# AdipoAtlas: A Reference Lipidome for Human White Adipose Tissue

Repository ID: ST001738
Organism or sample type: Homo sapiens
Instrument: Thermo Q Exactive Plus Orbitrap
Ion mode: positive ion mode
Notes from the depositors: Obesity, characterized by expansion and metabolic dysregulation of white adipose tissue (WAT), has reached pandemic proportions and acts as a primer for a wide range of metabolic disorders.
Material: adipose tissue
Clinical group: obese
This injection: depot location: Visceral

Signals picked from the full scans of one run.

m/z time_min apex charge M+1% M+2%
214.084 6.01 9.0e5 - - -
404.364 6.04 1.5e6 1 11 -
289.252 6.04 1.5e6 1 21 -
100.076 6.06 5.9e6 - - -
401.345 6.06 7.9e5 - - -
403.361 6.06 6.1e6 - - -
329.245 6.07 8.0e5 - - -
214.095 6.07 7.2e5 - - -
400.342 6.08 3.1e6 - - -
228.232 6.08 1.2e6 - - -
114.092 6.08 1.1e6 - - -
438.379 6.12 1.1e6 - - -
378.285 6.12 9.3e5 - - -
402.358 6.12 7.0e5 - - -
556.442 6.12 7.4e5 1 38 7
226.951 6.13 1.3e6 - - -
214.095 6.13 7.0e5 - - -
275.258 6.17 7.7e5 - - -
214.084 6.18 8.0e5 - - -
104.107 6.19 5.3e6 - - -
394.353 6.19 1.0e6 - - -
273.221 6.19 6.7e5 1 24 -
100.076 6.19 5.9e6 - - -
551.381 6.19 8.2e5 1 32 -
308.258 6.20 6.9e5 - - -
522.356 6.22 3.5e6 1 28 4
512.416 6.22 1.1e6 - - -
114.092 6.22 1.1e6 - - -
184.073 6.22 8.5e5 1 6 -
214.095 6.25 8.4e5 - - -
334.259 6.25 8.3e5 1 17 -
350.326 6.27 1.2e6 1 23 -
333.300 6.27 6.7e5 1 23 -
468.390 6.28 1.8e6 1 27 4
586.309 6.28 1.0e6 - - -
289.274 6.29 1.7e6 - - -
125.986 6.29 1.2e6 - - -
518.322 6.30 5.6e6 1 27 4
534.296 6.30 6.8e5 1 26 -
214.084 6.31 7.7e5 - - -
498.346 6.33 1.6e6 - - -
114.092 6.33 1.1e6 - - -
149.023 6.34 1.4e6 - - -
330.300 6.35 3.3e6 1 19 -
352.282 6.35 2.8e6 1 19 -
424.363 6.35 2.5e6 1 26 -
526.359 6.35 7.2e5 2 51 -
426.358 6.36 4.5e6 1 25 3
366.261 6.36 5.5e5 1 23 -
380.337 6.37 3.1e6 1 23 -
504.345 6.37 1.0e6 2 53 -
102.092 6.38 2.6e6 - - -
482.834 6.38 5.8e5 - - -
114.092 6.39 9.9e5 - - -
482.332 6.40 1.2e6 1 18 -
363.310 6.40 9.3e5 1 25 -
141.000 6.42 3.1e6 - - -
214.085 6.43 8.3e5 - - -
336.326 6.44 1.5e6 1 28 -
336.311 6.44 3.7e6 1 19 -
319.284 6.44 2.2e6 - - -
376.318 6.44 9.1e5 1 22 -
325.235 6.45 1.8e6 - - -
460.319 6.45 1.1e6 2 53 -
379.238 6.45 8.8e5 1 30 -
275.258 6.47 5.8e6 1 16 -
292.284 6.47 2.9e6 - - -
125.986 6.47 1.3e6 - - -
297.240 6.49 5.7e5 1 24 -
438.306 6.50 7.1e5 2 53 -
484.348 6.51 5.6e5 1 17 -
103.956 6.52 1.2e6 - - -
439.303 6.52 8.4e5 1 22 -
214.084 6.52 7.7e5 - - -
528.393 6.54 3.0e6 - - -
567.355 6.54 9.3e5 1 28 -
462.335 6.54 7.3e5 2 50 -
380.277 6.54 5.3e5 1 23 -
619.368 6.55 1.1e6 1 29 5
358.295 6.55 1.0e6 1 23 -
327.253 6.56 1.1e6 - - -
102.092 6.57 3.4e6 - - -
440.322 6.58 8.2e5 - - -
367.245 6.59 1.6e6 - - -
141.000 6.60 3.1e6 - - -
306.300 6.60 1.3e6 - - -
544.337 6.61 2.9e6 1 32 5
531.274 6.62 1.6e6 1 34 -
548.301 6.62 1.2e6 - - -
114.092 6.62 1.1e6 - - -
612.325 6.62 5.4e5 1 31 -
487.352 6.65 8.2e5 1 23 -
149.023 6.67 1.3e6 - - -
374.303 6.67 8.0e5 - - -
774.557 6.67 5.5e5 1 42 -
352.321 6.68 1.9e6 1 24 -
287.237 6.69 1.9e6 1 22 -
349.237 6.70 2.4e6 1 24 -
366.264 6.70 1.3e6 1 24 -
371.219 6.70 8.8e5 1 30 -
